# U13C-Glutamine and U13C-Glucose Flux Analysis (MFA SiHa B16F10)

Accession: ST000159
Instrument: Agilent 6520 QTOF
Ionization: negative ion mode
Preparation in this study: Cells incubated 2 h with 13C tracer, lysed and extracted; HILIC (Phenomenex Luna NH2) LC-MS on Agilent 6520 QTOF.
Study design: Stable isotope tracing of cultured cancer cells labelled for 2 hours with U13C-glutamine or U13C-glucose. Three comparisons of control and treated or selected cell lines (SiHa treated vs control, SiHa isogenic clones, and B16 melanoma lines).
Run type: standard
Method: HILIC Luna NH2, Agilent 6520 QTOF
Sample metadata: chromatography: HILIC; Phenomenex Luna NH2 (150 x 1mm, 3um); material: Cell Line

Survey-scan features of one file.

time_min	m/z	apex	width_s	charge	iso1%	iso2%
4.01	396.868	1.3e3	75	-	-	-
4.01	130.966	1.2e3	24	-	-	-
4.01	461.270	1.2e3	24	-	-	-
4.03	429.208	2.7e3	10	-	-	-
4.03	335.066	1.2e3	12	-	-	-
4.03	267.141	1.2e3	6	-	-	-
4.04	266.152	2.7e3	118	-	-	-
4.04	514.331	2.0e3	17	-	-	-
4.06	571.246	2.4e3	44	-	-	-
4.06	143.108	1.8e3	15	-	-	-
4.06	481.305	1.5e3	20	-	-	-
4.06	313.079	1.2e3	31	-	-	-
4.08	130.969	1.2e3	16	-	-	-
4.09	234.924	1.9e3	43	-	-	-
4.09	523.325	1.6e3	34	-	-	-
4.09	339.124	1.2e3	26	-	-	-
4.11	524.221	1.7e3	17	-	-	-
4.14	428.257	1.5e3	24	-	-	-
4.14	256.958	1.4e3	19	-	-	-
4.14	408.287	1.4e3	13	-	-	-
4.16	481.295	1.3e3	9	-	-	-
4.18	583.325	1.2e3	14	-	-	-
4.19	430.836	3.1e3	63	-	-	-
4.19	253.024	1.9e3	9	-	-	-
4.21	571.240	2.4e3	6	-	-	-
4.24	312.901	2.3e3	53	-	-	-
4.26	293.176	1.6e3	7	-	-	-
4.28	299.130	1.1e3	21	-	-	-
4.29	472.300	2.8e3	32	-	-	-
4.29	546.236	1.4e3	11	-	-	-
4.29	499.305	1.4e3	14	-	-	-
4.29	381.836	1.3e3	52	-	-	-
4.29	539.312	1.1e3	10	-	-	-
4.31	514.325	1.9e3	8	-	-	-
4.31	455.260	1.2e3	8	-	-	-
4.33	485.263	1.9e3	68	-	-	-
4.36	325.181	1.4e3	19	-	-	-
4.39	285.052	1.4e3	14	-	-	-
4.41	429.205	2.3e3	60	-	-	-
4.41	481.301	1.3e3	19	-	-	-
4.43	499.301	1.4e3	40	-	-	-
4.43	473.290	1.3e3	10	-	-	-
4.44	487.292	2.1e3	13	-	-	-
4.44	404.982	1.6e3	6	1	34	-
4.44	546.230	1.5e3	15	-	-	-
4.44	525.311	1.5e3	8	-	-	-
4.44	493.312	1.2e3	29	-	-	-
4.46	581.368	1.5e3	11	-	-	-
4.48	623.212	1.5e3	14	1	60	-
4.53	498.313	1.9e3	32	-	-	-
4.53	335.064	1.2e3	17	-	-	-
4.54	524.226	2.0e3	55	-	-	-
4.54	514.331	1.9e3	21	-	-	-
4.54	583.336	1.3e3	46	-	-	-
4.54	413.830	1.2e3	20	-	-	-
4.54	572.247	1.1e3	44	-	-	-
4.58	509.321	1.1e3	7	-	-	-
4.59	345.020	2.6e3	9	-	-	-
4.59	267.147	1.3e3	51	-	-	-
4.59	458.234	1.2e3	33	-	-	-
4.61	509.328	1.2e3	29	-	-	-
4.63	371.869	2.8e3	61	-	-	-
4.63	457.238	2.0e3	8	-	-	-
4.63	523.317	1.4e3	7	-	-	-
4.66	467.307	2.3e3	27	-	-	-
4.66	581.361	1.3e3	89	-	-	-
4.66	540.340	1.1e3	31	-	-	-
4.68	372.868	2.7e3	95	-	-	-
4.68	234.924	2.0e3	45	-	-	-
4.69	342.171	1.2e3	31	-	-	-
4.69	284.268	1.2e3	31	-	-	-
4.71	583.327	1.4e3	16	1	48	-
4.71	428.253	1.3e3	38	-	-	-
4.71	649.219	1.2e3	13	-	-	-
4.76	450.934	1.2e3	46	-	-	-
4.79	571.246	2.6e3	52	-	-	-
4.81	330.014	1.1e3	42	-	-	-
4.83	525.296	1.5e3	17	-	-	-
4.83	301.098	1.4e3	42	-	-	-
4.83	1015.991	1.1e3	7	-	-	-
4.86	285.048	1.5e3	32	-	-	-
4.88	565.324	1.2e3	11	-	-	-
4.88	541.336	1.1e3	10	-	-	-
4.88	413.824	1.1e3	13	-	-	-
4.88	572.244	1.1e3	4	-	-	-
4.89	271.885	2.0e3	5	-	-	-
4.89	295.158	1.4e3	21	-	-	-
4.89	414.831	1.2e3	11	-	-	-
4.91	540.340	1.4e3	31	-	-	-
4.91	461.270	1.1e3	24	-	-	-
4.94	377.274	2.7e3	55	-	-	-
4.94	274.883	2.5e3	8	-	-	-
4.94	483.296	2.0e3	64	-	-	-
4.94	379.257	1.8e3	12	-	-	-
4.94	316.926	1.2e3	50	-	-	-
4.94	335.060	1.1e3	12	-	-	-
4.96	572.253	1.1e3	9	-	-	-
4.98	511.289	1.5e3	5	-	-	-
4.98	211.067	1.2e3	45	-	-	-
4.99	89.025	1.4e3	39	-	-	-
5.01	325.179	1.4e3	7	-	-	-
5.01	295.161	1.3e3	20	-	-	-
5.01	496.319	1.2e3	18	-	-	-
5.03	958.977	2.0e3	60	-	-	-
5.03	1040.044	1.9e3	159	-	-	-
5.03	493.314	1.5e3	34	-	-	-
5.03	431.833	1.2e3	62	-	-	-
5.04	408.281	1.2e3	47	-	-	-
5.04	313.992	1.2e3	22	-	-	-
5.08	514.328	2.0e3	51	-	-	-
5.08	299.129	1.5e3	11	-	-	-
5.09	429.208	2.1e3	7	-	-	-
5.09	379.256	1.8e3	84	-	-	-
5.09	422.993	1.1e3	70	-	-	-
5.11	583.333	1.4e3	28	-	-	-
5.11	294.179	1.2e3	27	-	-	-
5.13	585.342	1.9e3	21	1	45	-
5.13	546.235	1.3e3	19	-	-	-
5.16	511.286	1.9e3	11	-	-	-
5.16	363.826	1.7e3	90	-	-	-
5.18	523.325	1.3e3	29	-	-	-
5.18	649.220	1.1e3	16	-	-	-
5.19	498.310	2.0e3	24	-	-	-
5.19	623.206	1.6e3	71	-	-	-
5.19	473.293	1.3e3	46	-	-	-
5.19	481.297	1.3e3	11	-	-	-
5.19	855.985	1.3e3	47	-	-	-
5.19	325.172	1.2e3	10	-	-	-
5.21	450.933	1.4e3	17	-	-	-
5.21	493.307	1.2e3	7	-	-	-
5.21	291.099	1.1e3	5	-	-	-
5.23	331.854	1.2e3	32	-	-	-
5.23	171.102	1.1e3	80	-	-	-
5.24	472.299	2.8e3	84	-	-	-
5.26	336.901	2.2e3	71	-	-	-
5.26	481.305	1.3e3	19	-	-	-
5.28	371.869	3.0e3	43	-	-	-
5.28	301.097	1.2e3	6	-	-	-
5.29	220.066	1.1e3	69	-	-	-
5.29	547.228	1.1e3	39	-	-	-
5.31	325.177	1.5e3	16	-	-	-
5.33	335.064	1.3e3	46	-	-	-
5.33	342.170	1.2e3	14	-	-	-
5.34	525.299	1.5e3	14	-	-	-
5.36	480.286	1.9e3	63	-	-	-
5.36	130.967	1.1e3	135	-	-	-
5.38	372.952	1.3e3	73	-	-	-
5.39	727.998	1.9e3	144	-	-	-
5.39	449.291	1.4e3	23	-	-	-
5.39	339.327	1.1e3	38	-	-	-
5.41	454.272	1.8e3	29	-	-	-
5.41	313.988	1.4e3	55	-	-	-
5.43	514.331	1.9e3	31	-	-	-
5.43	454.267	1.7e3	8	-	-	-
5.43	583.324	1.5e3	7	-	-	-
5.44	321.868	3.0e3	48	1	24	-
5.44	377.270	2.4e3	7	-	-	-
5.44	416.143	1.5e3	14	-	-	-
5.44	481.302	1.2e3	6	-	-	-
5.44	396.868	1.1e3	23	-	-	-
5.46	513.301	2.3e3	8	-	-	-
5.46	311.169	1.2e3	18	-	-	-
5.48	546.229	1.6e3	24	-	-	-
5.48	435.282	1.2e3	20	-	-	-
5.49	467.306	2.4e3	164	-	-	-
5.49	234.923	1.9e3	84	-	-	-
5.49	524.228	1.8e3	12	-	-	-
5.49	585.346	1.8e3	9	-	-	-
5.49	450.930	1.5e3	20	-	-	-
5.51	513.306	2.2e3	4	-	-	-
5.53	211.067	1.4e3	24	-	-	-
5.53	451.164	1.1e3	34	-	-	-
5.54	371.869	2.9e3	6	-	-	-
5.54	511.288	1.9e3	57	-	-	-
5.54	623.215	1.3e3	9	-	-	-
5.54	413.826	1.1e3	40	-	-	-
5.56	416.138	1.4e3	6	-	-	-
5.58	539.312	1.3e3	14	-	-	-
5.58	1033.989	1.1e3	29	-	-	-
5.59	705.996	2.0e3	202	-	-	-
5.59	422.990	1.5e3	52	-	-	-
5.59	550.770	1.1e3	56	-	-	-
5.59	541.332	1.1e3	8	-	-	-
5.61	513.300	2.0e3	10	-	-	-
5.64	428.253	1.4e3	34	-	-	-
5.64	499.301	1.3e3	31	-	-	-
5.64	489.282	1.2e3	22	1	49	-
5.64	316.927	1.1e3	28	-	-	-
5.68	309.995	1.1e3	33	-	-	-
5.69	523.322	1.2e3	7	-	-	-
5.69	458.228	1.2e3	11	-	-	-
5.71	509.327	1.3e3	30	-	-	-
5.71	855.985	1.2e3	29	-	-	-
5.73	495.331	2.8e3	65	-	-	-
5.73	498.309	1.7e3	10	-	-	-
5.73	493.313	1.1e3	37	-	-	-
5.76	285.049	1.6e3	37	-	-	-
5.76	284.267	1.2e3	67	-	-	-
5.76	396.868	1.2e3	40	-	-	-
5.78	325.180	1.2e3	14	-	-	-
5.78	381.836	1.2e3	36	3	64	-
5.78	368.187	1.2e3	38	-	-	-
5.78	540.348	1.2e3	9	-	-	-
5.79	866.012	2.1e3	109	-	-	-
5.79	413.823	1.4e3	12	-	-	-
5.79	272.088	1.1e3	25	-	-	-
5.81	585.340	2.1e3	31	-	-	-
5.83	498.314	2.3e3	36	-	-	-
5.83	313.086	1.2e3	13	-	-	-
5.84	256.961	1.4e3	73	-	-	-
5.84	431.838	1.3e3	51	-	-	-
5.86	312.899	2.2e3	7	-	-	-
5.89	1040.045	2.3e3	55	-	-	-
5.89	525.302	1.4e3	16	-	-	-
5.93	572.241	1.2e3	12	-	-	-
5.93	473.285	1.2e3	12	-	-	-
5.94	354.862	1.8e3	9	-	-	-
5.94	481.304	1.6e3	52	-	-	-
5.94	572.248	1.3e3	40	-	-	-
5.96	493.316	1.4e3	39	-	-	-
5.98	354.857	2.5e3	239	-	-	-
5.98	295.158	1.3e3	44	-	-	-
5.98	527.293	1.1e3	58	-	-	-
5.99	211.070	1.4e3	7	-	-	-
5.99	428.253	1.3e3	20	-	-	-
5.99	465.294	1.1e3	9	-	-	-
6.01	293.181	1.4e3	6	-	-	-
6.01	256.960	1.2e3	23	-	-	-
6.03	211.067	1.3e3	13	-	-	-
6.03	550.247	1.2e3	9	-	-	-
6.03	540.348	1.2e3	8	-	-	-
6.06	377.274	2.6e3	70	-	-	-
6.06	480.289	1.9e3	39	-	-	-
6.06	583.334	1.5e3	35	-	-	-
6.06	325.180	1.3e3	20	-	-	-
6.08	495.329	2.2e3	12	-	-	-
6.08	958.980	1.7e3	22	-	-	-
6.09	490.804	2.2e3	282	-	-	-
6.09	585.344	2.1e3	32	1	51	-
6.09	391.968	1.2e3	102	-	-	-
6.09	473.291	1.2e3	18	-	-	-
6.11	496.320	1.3e3	8	-	-	-
6.11	335.065	1.2e3	34	-	-	-
6.13	429.204	2.1e3	73	1	36	-
6.13	267.146	1.2e3	49	-	-	-
6.13	581.367	1.2e3	17	-	-	-
6.16	312.902	2.1e3	36	-	-	-
6.16	413.828	1.2e3	68	-	-	-
6.21	391.969	1.5e3	51	-	-	-
6.21	450.935	1.4e3	68	-	-	-
6.23	514.333	2.1e3	16	-	-	-
6.23	485.262	1.9e3	87	-	-	-
6.24	353.861	2.2e3	31	-	-	-
6.24	499.298	1.2e3	7	-	-	-
6.28	230.989	1.5e3	9	-	-	-
6.28	541.330	1.2e3	15	-	-	-
6.29	285.050	1.2e3	24	-	-	-
6.29	289.061	1.1e3	23	-	-	-
6.33	271.886	2.5e3	160	-	-	-
6.33	429.208	2.2e3	10	-	-	-
6.33	313.991	1.4e3	51	-	-	-
6.33	381.836	1.1e3	92	-	-	-
6.34	454.271	1.8e3	73	-	-	-
6.34	583.342	1.2e3	10	-	-	-
6.34	368.185	1.2e3	9	-	-	-
6.36	266.152	2.4e3	104	-	-	-
6.36	228.160	1.3e3	12	-	-	-
6.36	527.304	1.1e3	18	-	-	-
6.38	285.047	1.5e3	6	-	-	-
6.38	1016.011	1.2e3	17	-	-	-
6.39	483.303	2.0e3	11	-	-	-
6.39	404.983	2.0e3	144	-	-	-
6.39	428.257	1.2e3	32	-	-	-
6.39	512.295	1.1e3	21	-	-	-
6.41	649.220	1.5e3	74	-	-	-
6.41	422.990	1.3e3	46	-	-	-
6.43	234.925	2.2e3	18	-	-	-
6.43	325.177	1.2e3	9	-	-	-
6.43	311.169	1.1e3	19	-	-	-
6.43	687.583	1.1e3	36	-	-	-
6.46	472.301	3.0e3	111	-	-	-
6.46	498.315	1.8e3	23	-	-	-
6.46	581.537	1.4e3	11	-	-	-
6.46	301.099	1.2e3	76	-	-	-
6.46	523.326	1.2e3	40	-	-	-
6.46	342.169	1.2e3	37	-	-	-
6.46	396.873	1.1e3	14	-	-	-
6.48	429.202	2.0e3	10	-	-	-
6.48	524.227	1.7e3	17	-	-	-
6.48	855.986	1.2e3	42	-	-	-
6.49	211.070	1.3e3	16	-	-	-
6.51	285.051	1.4e3	14	-	-	-
6.51	581.370	1.3e3	7	-	-	-
6.51	295.160	1.3e3	38	-	-	-
6.54	293.183	1.5e3	8	-	-	-
6.56	525.303	1.4e3	23	-	-	-
6.56	220.065	1.2e3	98	-	-	-
6.59	422.997	1.1e3	10	-	-	-
6.59	572.242	1.1e3	11	-	-	-
6.63	449.295	1.3e3	28	-	-	-
6.63	432.835	1.1e3	156	-	-	-
6.64	339.127	1.1e3	5	-	-	-
6.68	325.180	1.5e3	28	-	-	-
6.68	130.967	1.4e3	14	-	-	-
6.68	581.364	1.3e3	26	-	-	-
6.68	493.311	1.3e3	31	-	-	-
6.69	353.859	2.5e3	81	-	-	-
6.69	285.047	1.5e3	43	-	-	-
6.69	211.066	1.5e3	17	-	-	-
6.71	473.292	1.2e3	16	-	-	-
6.73	513.305	2.2e3	108	-	-	-
6.73	623.210	1.8e3	35	1	47	-
6.74	806.993	2.3e3	58	-	-	-
6.74	293.180	1.9e3	70	-	-	-
6.74	499.304	1.6e3	20	-	-	-
6.76	234.923	2.1e3	86	-	-	-
6.76	525.304	1.4e3	6	-	-	-
6.76	481.303	1.4e3	32	-	-	-
6.78	342.167	1.3e3	26	-	-	-
6.79	368.183	1.3e3	24	-	-	-
6.81	230.986	1.3e3	38	-	-	-
6.81	451.162	1.1e3	14	-	-	-
6.83	311.903	2.4e3	204	-	-	-
6.83	649.219	1.3e3	37	-	-	-
6.86	581.528	1.7e3	47	-	-	-
6.86	335.063	1.1e3	24	-	-	-
6.88	457.233	2.5e3	118	-	-	-
6.88	480.285	1.8e3	37	-	-	-
6.88	525.295	1.4e3	8	-	-	-
6.89	583.330	1.3e3	9	-	-	-
6.89	291.104	1.1e3	57	-	-	-
6.91	514.325	1.6e3	17	-	-	-
6.91	301.099	1.5e3	33	-	-	-
6.91	311.167	1.3e3	22	-	-	-
6.93	335.061	1.2e3	13	-	-	-
6.94	450.933	1.4e3	18	-	-	-
6.94	473.294	1.2e3	13	-	-	-
6.96	483.297	2.0e3	88	-	-	-
6.98	524.224	2.0e3	64	-	-	-
6.98	414.831	1.2e3	13	-	-	-
6.98	855.984	1.1e3	89	-	-	-
6.99	295.159	1.4e3	35	-	-	-
6.99	413.829	1.3e3	9	-	-	-
6.99	342.171	1.2e3	15	-	-	-
7.01	454.267	1.4e3	9	-	-	-
7.04	429.200	1.9e3	8	-	-	-
7.06	379.256	1.7e3	54	1	38	-
7.06	289.059	1.2e3	27	-	-	-
7.08	256.087	1.2e3	57	-	-	-
7.09	325.176	1.4e3	8	-	-	-
7.09	423.274	1.1e3	34	-	-	-
7.13	513.299	1.7e3	9	-	-	-
7.14	312.901	2.3e3	118	-	-	-
7.14	351.222	1.9e3	50	1	26	-
7.14	523.321	1.3e3	9	-	-	-
7.14	331.854	1.3e3	98	-	-	-
7.18	429.205	2.1e3	22	-	-	-
7.18	540.346	1.2e3	13	-	-	-
7.19	1040.045	2.0e3	114	-	-	-
7.19	411.229	1.1e3	85	-	-	-
7.21	485.266	1.7e3	12	-	-	-
7.21	546.233	1.6e3	63	-	-	-
7.23	325.180	1.4e3	8	-	-	-
7.23	509.329	1.2e3	10	-	-	-
7.24	483.298	1.9e3	53	-	-	-
7.24	727.998	1.5e3	93	-	-	-
7.24	316.930	1.2e3	27	-	-	-
7.24	342.165	1.1e3	10	-	-	-
7.26	291.103	1.3e3	16	-	-	-
7.28	396.868	1.5e3	130	-	-	-
7.28	493.316	1.3e3	19	-	-	-
7.28	428.261	1.2e3	10	-	-	-
7.31	487.288	1.9e3	50	-	-	-
7.31	391.969	1.3e3	55	-	-	-
7.33	585.342	1.9e3	59	-	-	-
7.33	514.332	1.9e3	46	-	-	-
7.33	368.188	1.4e3	39	-	-	-
7.33	372.952	1.3e3	37	-	-	-
7.36	485.262	1.9e3	22	-	-	-
7.36	1016.002	1.2e3	60	-	-	-
7.38	422.994	1.3e3	60	-	-	-
7.38	473.294	1.2e3	16	-	-	-
7.38	499.310	1.2e3	13	-	-	-
7.39	266.152	2.5e3	77	-	-	-
7.39	431.835	1.4e3	90	-	-	-
7.39	220.064	1.3e3	17	-	-	-
7.39	565.319	1.2e3	28	-	-	-
7.41	450.936	1.5e3	26	-	-	-
7.41	428.253	1.4e3	56	-	-	-
7.44	454.271	1.7e3	94	-	-	-
7.44	301.099	1.3e3	56	-	-	-
7.44	311.169	1.2e3	20	-	-	-
7.46	293.181	1.6e3	23	-	-	-
7.46	256.961	1.5e3	66	-	-	-
7.46	267.147	1.3e3	39	-	-	-
7.46	649.218	1.3e3	5	-	-	-
7.46	339.127	1.1e3	12	-	-	-
7.49	498.312	2.1e3	77	-	-	-
7.49	173.956	1.6e3	11	-	-	-
7.53	481.305	1.4e3	41	-	-	-
